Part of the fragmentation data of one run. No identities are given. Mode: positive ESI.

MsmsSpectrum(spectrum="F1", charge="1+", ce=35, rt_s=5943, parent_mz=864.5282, peakList=[(251.175, 11), (329.339, 109), (361.249, 27), (415.173, 34), (419.264, 17), (447.466, 39), (459.187, 18), (477.401, 66), (507.190, 12), (523.330, 22), (551.541, 44), (610.992, 16), (637.317, 36), (639.421, 122), (653.032, 20), (663.736, 36), (671.641, 70), (695.649, 27), (699.319, 41), (708.308, 44), (743.363, 412), (778.726, 21), (782.156, 64), (785.065, 18), (786.391, 98), (788.203, 21), (792.633, 15), (803.443, 16), (805.306, 32), (847.257, 999), (849.192, 15)])

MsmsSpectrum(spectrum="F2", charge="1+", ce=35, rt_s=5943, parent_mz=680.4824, peakList=[(352.115, 787), (396.204, 426), (406.470, 545), (411.927, 999), (420.288, 829), (434.446, 173), (482.372, 273), (509.961, 325), (555.648, 156), (634.700, 206), (662.451, 498), (663.470, 476)])

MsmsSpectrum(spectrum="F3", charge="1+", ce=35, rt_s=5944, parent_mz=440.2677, peakList=[(136.843, 59), (146.990, 124), (174.941, 90), (181.136, 55), (189.161, 87), (197.103, 83), (199.111, 41), (237.239, 45), (259.256, 61), (267.703, 88), (273.245, 41), (274.208, 76), (281.353, 109), (283.123, 157), (303.114, 79), (314.061, 59), (326.194, 89), (339.399, 149), (351.419, 88), (353.712, 80), (366.266, 103), (371.030, 83), (382.228, 51), (386.211, 64), (387.321, 102), (392.035, 56), (394.129, 200), (395.436, 78), (398.853, 83), (404.681, 405), (405.473, 60), (408.062, 111), (409.062, 166), (411.415, 74), (421.419, 259), (422.315, 999)])

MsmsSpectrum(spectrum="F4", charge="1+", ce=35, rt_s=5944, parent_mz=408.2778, peakList=[(126.964, 87), (141.177, 192), (171.028, 134), (174.966, 126), (200.834, 393), (211.092, 427), (219.214, 243), (225.011, 316), (231.215, 267), (253.211, 383), (255.102, 113), (275.217, 251), (292.318, 332), (316.189, 183), (318.009, 72), (339.232, 475), (341.258, 756), (359.376, 315), (362.204, 88), (373.176, 511), (377.425, 999), (390.237, 642), (391.170, 423)])

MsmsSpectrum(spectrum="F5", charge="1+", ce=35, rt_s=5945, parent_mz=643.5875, peakList=[(273.079, 93), (309.064, 121), (331.409, 80), (341.194, 144), (371.770, 42), (380.105, 91), (427.305, 35), (446.012, 77), (469.124, 53), (473.830, 226), (500.897, 84), (522.346, 137), (545.196, 189), (549.344, 159), (553.000, 129), (566.686, 438), (567.364, 193), (571.130, 477), (573.459, 95), (594.483, 86), (596.814, 108), (598.152, 50), (599.021, 46), (608.373, 73), (625.092, 999), (625.931, 219), (626.610, 42)])

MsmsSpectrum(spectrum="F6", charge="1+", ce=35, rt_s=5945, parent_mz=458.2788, peakList=[(131.066, 52), (135.027, 134), (137.025, 72), (155.045, 42), (188.962, 43), (205.063, 40), (206.917, 92), (243.287, 126), (245.099, 77), (247.180, 55), (256.205, 190), (270.743, 83), (273.138, 70), (323.060, 38), (327.169, 40), (357.992, 53), (364.334, 72), (373.257, 77), (381.264, 65), (386.719, 52), (388.200, 126), (389.422, 47), (391.024, 128), (398.052, 57), (400.264, 40), (408.329, 146), (409.235, 290), (412.047, 67), (422.152, 70), (423.233, 581), (426.414, 74), (427.252, 67), (430.465, 109), (439.966, 999), (441.010, 589), (444.478, 117)])

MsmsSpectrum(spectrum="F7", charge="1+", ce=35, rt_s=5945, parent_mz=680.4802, peakList=[(286.047, 275), (328.248, 222), (330.076, 172), (341.386, 163), (372.147, 279), (396.277, 209), (441.340, 212), (474.193, 127), (518.155, 859), (530.341, 360), (531.205, 405), (559.713, 171), (560.498, 438), (567.018, 239), (599.374, 96), (624.397, 269), (626.569, 538), (636.090, 143), (644.555, 475), (645.212, 266), (649.362, 322), (661.743, 999), (662.404, 548), (663.382, 819)])

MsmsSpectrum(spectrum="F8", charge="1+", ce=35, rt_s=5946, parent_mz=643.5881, peakList=[(213.145, 150), (256.225, 386), (283.173, 217), (341.346, 249), (345.313, 530), (356.119, 171), (362.194, 295), (369.250, 171), (372.270, 476), (455.223, 140), (528.901, 575), (543.406, 581), (549.397, 246), (555.401, 810), (562.399, 928), (565.346, 513), (569.424, 156), (586.390, 354), (599.501, 331), (607.635, 307), (609.181, 141), (625.454, 871), (626.146, 999)])

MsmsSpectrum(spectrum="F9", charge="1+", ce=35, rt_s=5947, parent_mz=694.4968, peakList=[(555.419, 11), (607.407, 28), (663.502, 999)])

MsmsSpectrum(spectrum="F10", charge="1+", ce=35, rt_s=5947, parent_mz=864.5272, peakList=[(331.370, 32), (373.192, 53), (441.667, 66), (467.195, 30), (477.300, 121), (489.178, 66), (504.777, 14), (505.385, 25), (520.651, 56), (547.381, 16), (551.521, 71), (594.797, 12), (610.153, 15), (611.041, 64), (630.706, 21), (636.897, 29), (639.267, 29), (653.234, 24), (655.098, 14), (671.474, 54), (675.025, 39), (681.758, 20), (698.684, 43), (699.300, 80), (743.157, 607), (759.250, 59), (761.819, 24), (768.056, 16), (786.803, 30), (791.646, 21), (803.181, 24), (845.465, 71), (847.218, 999), (847.929, 24)])

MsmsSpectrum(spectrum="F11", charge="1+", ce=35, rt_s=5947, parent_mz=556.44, peakList=[(174.942, 11), (227.026, 12), (256.961, 32), (301.302, 26), (331.043, 91), (371.334, 38), (389.305, 40), (404.858, 13), (432.754, 19), (434.965, 172), (451.199, 22), (462.654, 12), (471.355, 17), (486.064, 20), (489.690, 14), (492.152, 15), (496.308, 11), (505.280, 15), (507.371, 35), (510.077, 20), (521.070, 21), (525.344, 18), (537.403, 14), (539.212, 999)])

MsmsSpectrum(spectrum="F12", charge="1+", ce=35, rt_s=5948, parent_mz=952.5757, peakList=[(328.920, 125), (353.339, 31), (357.379, 33), (373.148, 44), (383.335, 10), (397.365, 16), (411.693, 17), (415.462, 24), (431.066, 112), (433.415, 30), (445.464, 31), (446.848, 24), (449.438, 54), (477.323, 121), (484.776, 64), (603.627, 39), (637.138, 38), (639.239, 25), (653.328, 102), (655.523, 41), (697.360, 13), (698.678, 55), (701.291, 190), (703.561, 34), (725.382, 41), (745.644, 25), (808.832, 27), (831.384, 245), (847.283, 54), (851.005, 15), (882.139, 15), (891.333, 91), (906.993, 29), (935.499, 999), (936.376, 143)])

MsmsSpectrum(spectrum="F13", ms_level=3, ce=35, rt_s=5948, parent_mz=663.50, peakList=[(495.403, 75), (551.393, 433), (607.449, 999)])

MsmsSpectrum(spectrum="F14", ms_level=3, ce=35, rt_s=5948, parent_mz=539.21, peakList=[(177.052, 247), (220.359, 342), (255.756, 230), (257.297, 436), (265.046, 899), (267.291, 249), (301.017, 715), (326.865, 97), (363.199, 216), (371.145, 999), (407.014, 144), (432.894, 105), (449.370, 255), (451.190, 112), (451.833, 372), (494.996, 390), (503.667, 154), (520.580, 312), (521.223, 233)])

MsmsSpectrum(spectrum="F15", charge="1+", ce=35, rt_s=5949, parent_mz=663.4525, peakList=[(495.423, 46), (551.305, 521), (607.347, 999), (627.418, 14)])

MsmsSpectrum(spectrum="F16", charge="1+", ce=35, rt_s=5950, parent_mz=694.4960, peakList=[(607.390, 49), (663.391, 999)])

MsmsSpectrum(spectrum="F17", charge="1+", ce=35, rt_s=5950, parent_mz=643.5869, peakList=[(196.014, 38), (199.069, 204), (308.015, 90), (321.340, 286), (335.273, 289), (372.336, 274), (375.245, 117), (383.474, 70), (390.454, 91), (403.213, 175), (429.862, 143), (436.136, 101), (446.518, 107), (468.436, 176), (482.262, 113), (506.701, 127), (523.063, 93), (531.209, 418), (568.513, 38), (572.526, 75), (582.832, 49), (596.835, 400), (597.504, 285), (612.339, 106), (615.716, 410), (625.409, 999), (627.331, 70)])

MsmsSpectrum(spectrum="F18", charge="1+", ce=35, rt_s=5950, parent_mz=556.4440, peakList=[(222.983, 14), (257.018, 10), (265.180, 16), (267.129, 24), (301.118, 28), (308.934, 15), (330.931, 89), (352.227, 24), (371.279, 25), (427.278, 16), (435.022, 157), (451.114, 17), (495.394, 29), (507.003, 39), (507.751, 17), (510.074, 11), (521.133, 24), (539.228, 999)])

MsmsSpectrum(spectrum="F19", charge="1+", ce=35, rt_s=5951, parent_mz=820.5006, peakList=[(266.125, 26), (353.236, 17), (374.302, 87), (397.011, 54), (417.251, 77), (455.697, 28), (459.440, 26), (477.467, 49), (523.309, 57), (551.146, 95), (578.399, 73), (610.891, 52), (655.332, 82), (681.191, 149), (698.793, 252), (699.556, 806), (770.869, 28), (773.783, 76), (775.139, 65), (776.475, 94), (803.215, 999)])

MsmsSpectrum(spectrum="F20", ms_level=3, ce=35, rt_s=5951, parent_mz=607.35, peakList=[(495.378, 270), (551.391, 999)])

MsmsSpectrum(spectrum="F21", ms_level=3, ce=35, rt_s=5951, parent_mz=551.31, peakList=[(439.639, 11), (495.269, 999)])

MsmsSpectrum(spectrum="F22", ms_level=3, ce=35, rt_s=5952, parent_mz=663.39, peakList=[(495.227, 68), (551.352, 617), (607.465, 999)])

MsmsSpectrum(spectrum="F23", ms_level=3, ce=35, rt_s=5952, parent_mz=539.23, peakList=[(160.744, 99), (177.170, 229), (213.214, 99), (256.867, 221), (257.534, 144), (263.306, 433), (265.114, 118), (283.170, 126), (301.448, 111), (327.301, 208), (341.224, 138), (371.134, 999), (376.433, 56), (388.027, 248), (434.925, 281), (451.225, 107), (495.424, 659), (520.975, 285)])

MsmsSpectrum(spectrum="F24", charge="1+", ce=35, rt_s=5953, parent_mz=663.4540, peakList=[(495.299, 40), (551.412, 521), (607.396, 999)])

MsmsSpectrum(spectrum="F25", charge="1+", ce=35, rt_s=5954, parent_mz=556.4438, peakList=[(176.790, 20), (272.176, 24), (285.933, 13), (301.232, 47), (321.263, 17), (327.279, 51), (331.359, 51), (350.849, 18), (434.911, 92), (455.263, 15), (464.101, 17), (507.529, 58), (510.454, 33), (525.242, 66), (537.259, 13), (539.408, 999)])

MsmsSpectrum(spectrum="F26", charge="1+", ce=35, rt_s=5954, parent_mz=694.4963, peakList=[(607.457, 90), (663.358, 999)])

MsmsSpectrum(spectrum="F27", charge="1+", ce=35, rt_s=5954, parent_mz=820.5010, peakList=[(263.022, 44), (264.777, 63), (295.200, 27), (375.220, 142), (416.387, 24), (455.947, 18), (463.528, 68), (487.193, 32), (516.331, 36), (549.044, 111), (567.328, 243), (595.624, 140), (637.103, 152), (680.718, 65), (681.644, 72), (699.365, 999), (715.354, 55), (728.779, 22), (752.602, 85), (759.123, 103), (760.422, 23), (764.556, 46), (773.628, 29), (785.364, 53), (802.930, 820), (803.564, 621)])

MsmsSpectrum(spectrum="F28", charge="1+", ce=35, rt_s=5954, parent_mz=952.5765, peakList=[(313.052, 18), (373.077, 51), (380.994, 10), (431.036, 17), (432.261, 45), (447.522, 27), (451.689, 19), (463.423, 46), (477.042, 78), (477.798, 12), (503.022, 19), (507.326, 14), (516.258, 11), (521.185, 12), (593.360, 35), (611.463, 25), (655.291, 27), (682.640, 24), (699.695, 22), (739.559, 15), (759.501, 22), (831.305, 253), (839.050, 37), (847.007, 20), (891.325, 51), (909.121, 32), (923.974, 32), (933.740, 28), (935.044, 115), (935.659, 999), (937.219, 27)])

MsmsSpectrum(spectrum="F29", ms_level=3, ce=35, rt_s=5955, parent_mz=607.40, peakList=[(453.668, 25), (495.258, 255), (551.398, 999)])

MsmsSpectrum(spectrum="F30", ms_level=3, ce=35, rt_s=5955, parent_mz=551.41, peakList=[(439.565, 34), (495.251, 999)])

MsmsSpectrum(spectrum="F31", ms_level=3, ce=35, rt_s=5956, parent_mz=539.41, peakList=[(257.038, 606), (265.026, 155), (283.388, 99), (301.225, 999), (309.259, 953), (371.316, 319), (428.551, 163), (451.284, 368), (495.150, 357), (511.348, 236)])

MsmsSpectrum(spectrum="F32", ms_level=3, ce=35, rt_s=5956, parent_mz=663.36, peakList=[(495.335, 89), (551.419, 455), (607.361, 999)])

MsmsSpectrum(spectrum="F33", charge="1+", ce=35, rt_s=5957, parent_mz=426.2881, peakList=[(141.073, 71), (169.038, 78), (194.887, 92), (199.183, 147), (232.045, 195), (314.122, 999), (316.085, 72), (356.952, 252), (368.016, 142), (390.870, 773), (408.263, 995)])

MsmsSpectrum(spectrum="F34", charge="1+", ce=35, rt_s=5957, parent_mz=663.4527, peakList=[(495.230, 38), (551.297, 499), (607.339, 999)])

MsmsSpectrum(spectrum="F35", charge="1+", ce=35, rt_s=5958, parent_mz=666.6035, peakList=[(390.227, 356), (512.699, 175), (541.826, 268), (550.548, 251), (553.510, 271), (569.028, 436), (609.471, 668), (610.178, 999), (625.561, 652), (648.445, 269)])

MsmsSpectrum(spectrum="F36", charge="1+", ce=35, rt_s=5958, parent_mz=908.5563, peakList=[(264.933, 13), (296.976, 17), (309.119, 27), (315.358, 47), (325.012, 52), (353.082, 90), (371.367, 91), (401.147, 43), (429.286, 12), (431.286, 85), (440.175, 16), (441.048, 21), (477.228, 44), (505.073, 37), (507.518, 14), (520.973, 13), (523.215, 28), (610.678, 23), (655.370, 15), (662.555, 17), (671.495, 19), (679.128, 26), (683.346, 24), (699.050, 42), (776.186, 18), (776.997, 36), (787.301, 454), (796.994, 54), (847.170, 16), (891.346, 999), (892.135, 47)])

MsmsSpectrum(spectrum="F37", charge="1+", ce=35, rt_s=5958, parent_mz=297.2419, peakList=[(109.013, 51), (124.915, 12), (139.032, 44), (160.964, 14), (179.084, 18), (182.982, 17), (185.226, 16), (197.019, 112), (209.131, 15), (211.134, 54), (213.267, 15), (221.041, 65), (225.117, 78), (238.999, 223), (243.248, 32), (251.128, 24), (252.954, 31), (262.190, 42), (279.235, 999)])

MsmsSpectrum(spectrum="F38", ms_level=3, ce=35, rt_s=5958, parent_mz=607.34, peakList=[(495.354, 248), (551.414, 999)])

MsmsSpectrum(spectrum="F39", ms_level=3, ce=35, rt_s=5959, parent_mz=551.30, peakList=[(439.373, 23), (495.354, 999)])

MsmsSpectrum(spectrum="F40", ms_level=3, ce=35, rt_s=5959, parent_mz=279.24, peakList=[(81.126, 51), (82.957, 41), (94.963, 181), (108.992, 158), (110.767, 67), (114.837, 57), (119.033, 74), (120.863, 157), (132.813, 211), (136.920, 184), (153.117, 71), (161.165, 122), (169.068, 257), (179.160, 52), (183.041, 320), (197.290, 440), (201.377, 84), (203.098, 355), (207.514, 165), (209.254, 92), (211.203, 91), (215.176, 42), (219.210, 41), (221.269, 903), (223.275, 424), (235.261, 92), (237.149, 999), (243.292, 185), (251.134, 204), (261.351, 791)])

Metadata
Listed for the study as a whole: food metagenome, blank sample
Instrument: LTQ-FT (Thermo Fisher Scientific)
This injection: organism: food metagenome; food: Yogurt
Dataset: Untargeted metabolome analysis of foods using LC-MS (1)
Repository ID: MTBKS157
